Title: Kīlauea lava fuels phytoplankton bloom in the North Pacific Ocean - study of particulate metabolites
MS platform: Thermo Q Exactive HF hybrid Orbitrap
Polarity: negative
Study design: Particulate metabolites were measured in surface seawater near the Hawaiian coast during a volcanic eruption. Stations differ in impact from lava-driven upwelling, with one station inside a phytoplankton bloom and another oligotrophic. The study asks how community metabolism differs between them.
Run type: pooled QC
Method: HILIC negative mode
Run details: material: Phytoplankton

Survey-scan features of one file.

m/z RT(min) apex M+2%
83.0239 19.34 5.1e5 -
157.0149 19.37 4.0e5 -
106.0399 19.39 1.7e6 -
107.0352 19.39 6.8e5 -
132.0557 19.39 3.5e5 -
214.0802 19.39 3.4e5 -
61.0005 19.42 6.7e5 -
114.9352 19.55 4.1e5 -
76.9901 19.60 1.3e6 -
60.8694 19.65 4.2e5 -
60.9830 19.68 5.6e5 -
206.9521 19.72 4.5e5 -
60.9831 19.75 5.8e5 -
116.9274 19.85 7.9e5 -
75.9934 19.86 1.0e6 -
60.8694 19.94 3.2e5 -
83.0239 19.95 4.3e5 -
61.0006 19.98 5.7e5 -
114.9351 20.08 3.5e5 -
68.0129 20.11 3.1e5 -
60.9830 20.12 6.4e5 -
133.9841 20.14 5.8e5 -
60.8694 20.18 3.7e5 -
60.8693 20.28 3.1e5 -
60.9830 20.29 5.6e5 -
114.9351 20.29 3.6e5 -
106.0399 20.32 2.3e6 -
107.0352 20.32 9.9e5 -
109.0396 20.32 7.8e5 -
83.0239 20.32 6.4e5 -
145.0510 20.32 5.4e5 -
65.0132 20.32 4.3e5 -
91.0290 20.32 3.8e5 -
66.0086 20.32 3.4e5 -
132.0557 20.32 3.4e5 -
92.0242 20.32 3.2e5 -
60.8694 20.38 4.1e5 -
114.9350 20.38 3.4e5 -
62.9961 20.41 4.3e6 -
132.9833 20.41 2.0e6 -
75.9934 20.41 1.0e6 -
114.9351 20.45 4.0e5 -
60.9830 20.48 6.0e5 -
114.9351 20.54 3.6e5 -
106.0399 20.57 1.4e6 -
109.0396 20.57 5.3e5 -
107.0352 20.58 5.3e5 -
190.9744 20.60 5.3e5 -
114.9351 20.63 3.4e5 -
60.8694 20.64 3.4e5 -
60.9828 20.71 6.2e5 -
114.9351 20.75 3.6e5 -
60.9830 20.80 6.4e5 -
60.9830 20.88 7.1e5 -
60.8694 20.88 3.5e5 -
65.0132 20.89 3.2e5 -
74.9926 20.94 7.7e6 -
60.8694 20.98 3.1e5 -
106.0399 21.03 2.3e6 -
107.0352 21.03 1.1e6 -
109.0396 21.03 1.0e6 -
83.0239 21.03 9.3e5 -
68.0129 21.03 5.1e5 -
132.0557 21.03 4.9e5 -
82.0286 21.03 4.5e5 -
91.0290 21.03 4.4e5 -
65.0132 21.03 4.1e5 -
148.0507 21.03 3.6e5 -
145.0511 21.03 3.6e5 -
92.0242 21.03 3.0e5 -
102.9876 21.07 1.1e6 -
133.9841 21.07 5.8e5 -
114.9351 21.15 3.5e5 -
61.0009 21.18 5.8e5 -
90.9702 21.20 4.8e6 -
132.9833 21.20 1.9e6 -
75.9934 21.23 1.0e6 -
160.9784 21.23 3.1e5 -
76.9901 21.24 1.2e6 -
114.9351 21.24 3.9e5 -
60.9829 21.30 6.3e5 -
61.0006 21.35 6.4e5 -
60.9831 21.38 5.5e5 -
135.9441 21.40 1.9e6 -
76.9901 21.44 1.1e6 -
148.9610 21.46 1.1e6 -
75.9934 21.46 1.0e6 -
137.9396 21.46 7.5e5 -
94.9794 21.49 1.1e6 -
132.0557 21.54 3.3e5 -
145.0511 21.55 4.1e5 -
117.0197 21.55 3.7e5 -
